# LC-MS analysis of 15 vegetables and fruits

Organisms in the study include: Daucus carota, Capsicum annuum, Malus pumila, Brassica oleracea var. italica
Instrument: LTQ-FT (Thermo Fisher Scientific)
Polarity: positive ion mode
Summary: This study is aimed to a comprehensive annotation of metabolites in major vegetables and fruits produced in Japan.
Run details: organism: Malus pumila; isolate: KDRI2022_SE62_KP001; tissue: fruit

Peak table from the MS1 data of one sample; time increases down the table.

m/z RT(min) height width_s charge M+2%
199.988 5.60 3.7e4 250 - -
1122.358 9.49 6.1e4 25 - -
194.059 9.49 5.4e4 20 - -
265.015 9.56 1.0e6 21 1 26
241.999 9.56 3.9e5 21 1 26
614.738 9.56 2.3e5 23 - -
423.954 9.56 1.9e5 17 1 63
843.094 9.56 1.5e5 23 - -
169.046 9.56 1.2e5 23 - -
748.643 9.56 1.1e5 25 - -
962.240 9.56 1.1e5 23 - -
218.983 9.56 8.9e4 17 - -
327.984 9.56 7.9e4 17 - -
537.935 9.56 6.7e4 15 - -
460.756 9.56 6.1e4 29 - -
192.062 9.62 5.1e5 23 - -
280.993 9.62 4.4e5 17 - -
677.019 9.62 2.9e5 23 - -
675.749 9.62 2.9e5 23 - -
197.040 9.62 2.4e5 21 - -
747.090 9.62 1.8e5 23 - -
612.646 9.62 1.8e5 25 - -
257.977 9.62 1.7e5 14 - -
151.035 9.62 1.6e5 23 - -
671.967 9.62 1.5e5 18 - -
213.018 9.62 1.3e5 20 - -
208.039 9.62 1.3e5 20 - -
674.482 9.62 9.6e4 23 - -
615.791 9.62 9.2e4 23 - -
562.950 9.62 8.4e4 21 - -
967.422 9.62 8.3e4 27 - -
847.063 9.62 7.8e4 25 - -
610.570 9.67 1.1e5 25 - -
959.683 9.67 7.0e4 32 - -
666.243 10.25 6.2e4 17 1 -
324.206 10.31 4.3e4 53 1 -
678.706 10.83 1.4e5 23 - -
594.745 10.83 1.0e5 27 - -
848.627 10.83 9.8e4 23 - -
930.587 10.83 8.6e4 19 - -
680.703 10.83 7.1e4 23 - -
652.695 10.83 7.0e4 23 - -
426.822 10.83 4.5e4 23 - -
610.718 10.91 4.5e5 30 1 57
358.834 10.91 2.4e5 30 - -
846.630 10.91 1.3e5 27 - -
762.665 10.91 1.3e5 23 - -
737.658 10.91 9.7e4 27 - -
782.636 10.91 9.1e4 27 - -
821.623 10.91 8.4e4 19 1 -
764.664 10.91 7.9e4 27 - -
510.782 10.91 7.9e4 23 - -
698.677 10.91 7.6e4 23 - -
932.591 10.91 7.4e4 23 - -
1016.561 10.91 6.4e4 23 - -
287.162 10.91 5.8e4 59 - -
820.625 10.91 5.7e4 27 - -
429.239 10.91 4.8e4 60 - -
694.680 10.99 4.7e5 30 1 63
778.641 10.99 4.6e5 30 1 78
862.603 10.99 4.2e5 26 1 75
526.757 10.99 4.1e5 30 - -
442.796 10.99 3.3e5 30 - -
946.564 10.99 2.8e5 35 1 95
274.873 10.99 2.3e5 30 - -
661.686 10.99 2.0e5 26 1 -
745.645 10.99 2.0e5 30 - -
703.666 10.99 1.8e5 30 1 -
528.755 10.99 1.8e5 30 - -
1030.526 10.99 1.6e5 26 1 105
619.705 10.99 1.4e5 26 1 -
444.795 10.99 1.3e5 30 - -
660.687 10.99 1.3e5 30 - -
750.207 10.99 1.2e5 26 - -
866.600 10.99 1.2e5 30 - -
950.561 10.99 1.1e5 26 - -
828.609 10.99 1.0e5 26 - -
618.709 10.99 9.0e4 30 - -
748.643 10.99 7.5e4 23 - -
190.912 10.99 6.2e4 27 - -
577.723 10.99 6.1e4 26 - -
168.930 10.99 5.0e4 35 - -
576.726 10.99 4.8e4 26 - -
294.843 10.99 4.4e4 30 - -
1105.830 10.99 3.7e4 47 - -
871.588 11.07 2.1e5 23 1 -
787.627 11.07 2.0e5 30 1 -
913.567 11.07 1.8e5 26 1 -
614.738 11.07 1.8e5 40 - -
829.609 11.07 1.8e5 21 - -
702.669 11.07 1.6e5 30 - -
955.547 11.07 1.4e5 30 1 56
786.631 11.07 1.4e5 26 - -
830.600 11.07 1.4e5 18 - -
870.590 11.07 1.3e5 26 - -
964.829 11.07 1.1e5 26 - -
997.530 11.07 1.1e5 21 1 -
1116.482 11.07 1.1e5 30 - -
744.647 11.07 9.9e4 26 - -
1081.499 11.07 9.6e4 18 - -
912.572 11.07 9.6e4 26 - -
613.690 11.07 8.4e4 35 - -
360.832 11.07 7.1e4 30 - -
1041.521 11.07 6.7e4 26 - -
378.804 11.07 5.4e4 35 - -
562.949 11.07 4.7e4 40 - -
751.776 11.07 4.5e4 43 - -
542.731 11.13 2.0e6 26 1 53
290.847 11.13 1.9e6 30 1 31
626.692 11.13 1.9e6 26 1 60
458.770 11.13 1.7e6 26 1 45
710.654 11.13 1.6e6 26 1 76
374.808 11.13 1.3e6 26 1 36
878.577 11.13 1.2e6 21 1 91
794.615 11.13 1.1e6 26 1 90
206.886 11.13 8.3e5 30 - -
962.537 11.13 5.7e5 21 1 104
1048.497 11.13 4.2e5 26 - -
753.633 11.13 3.9e5 21 - -
669.672 11.13 3.5e5 26 1 -
1046.499 11.13 3.5e5 17 - -
882.573 11.13 3.5e5 21 - -
714.650 11.13 2.7e5 26 - -
668.673 11.13 2.7e5 26 - -
798.611 11.13 2.7e5 21 - -
630.691 11.13 2.7e5 26 - -
752.634 11.13 2.6e5 21 - -
546.728 11.13 2.4e5 26 - -
1132.458 11.13 2.4e5 26 - -
921.557 11.13 2.3e5 17 - -
838.592 11.13 2.3e5 21 - -
677.021 11.13 2.3e5 30 - -
922.558 11.13 2.2e5 17 - -
675.750 11.13 2.2e5 30 - -
585.712 11.13 1.6e5 26 - -
1006.515 11.13 1.6e5 17 - -
462.766 11.13 1.4e5 26 - -
1050.495 11.13 1.4e5 26 - -
584.712 11.13 1.4e5 26 - -
920.561 11.13 1.3e5 16 - -
843.094 11.13 1.2e5 31 - -
671.967 11.13 1.2e5 35 - -
747.089 11.13 1.1e5 35 - -
610.567 11.13 1.1e5 26 - -
962.243 11.13 8.7e4 35 - -
615.791 11.13 7.5e4 30 - -
968.533 11.13 6.6e4 26 - -
847.065 11.13 5.9e4 31 - -
562.070 11.13 5.6e4 30 - -
628.191 11.13 3.7e4 21 - -
373.029 11.34 2.9e5 14 - -
475.176 11.55 1.8e5 14 - -
274.079 11.55 1.3e5 10 - -
265.114 11.61 9.7e5 14 - -
393.090 11.61 4.0e5 23 - -
467.126 11.61 3.3e5 23 - -
699.113 11.61 2.6e5 18 - -
133.061 11.61 1.5e5 14 - -
469.142 11.61 8.3e4 18 - -
959.675 11.61 5.5e4 41 - -
395.106 11.61 5.0e4 14 - -
555.143 11.67 1.5e5 18 - -
394.074 11.80 1.6e5 18 - -
134.045 11.80 9.9e4 18 - -
468.108 11.80 8.4e4 18 - -
175.071 11.80 7.2e4 18 - -
556.127 11.88 7.9e4 18 - -
638.212 12.03 1.5e5 15 - -
296.097 12.03 5.2e4 15 - -
279.047 12.10 7.4e5 11 - -
258.110 12.10 4.3e5 14 - -
261.037 12.10 1.4e5 14 - -
476.160 12.16 4.6e5 14 - -
441.100 12.16 4.0e5 10 - -
148.060 12.16 2.3e5 14 - -
247.057 12.16 1.2e5 17 - -
343.123 12.21 1.0e6 16 1 -
667.227 12.21 5.4e5 20 - -
685.238 12.21 5.3e5 13 - -
490.176 12.21 3.4e5 20 1 -
281.063 12.27 1.6e5 16 - -
365.164 12.32 1.2e6 16 - -
345.139 12.32 1.2e6 19 1 -
363.149 12.32 2.1e5 16 - -
183.086 12.37 5.1e6 20 1 -
669.240 12.37 2.1e5 16 - -
652.227 12.43 1.4e5 42 - -
1124.111 12.43 1.1e5 26 - -
507.191 12.48 1.0e6 23 1 -
962.242 12.48 2.0e5 63 - -
505.174 12.54 6.2e5 23 1 -
843.097 12.54 2.3e5 33 - -
325.062 12.54 8.3e4 35 - -
325.112 12.59 3.9e7 29 1 3
487.165 12.59 2.6e6 26 1 -
289.091 12.59 1.2e6 29 1 -
673.220 12.59 4.2e5 68 - -
964.827 12.59 2.7e5 50 - -
610.564 12.59 2.1e5 66 - -
1120.611 12.59 1.6e5 33 - -
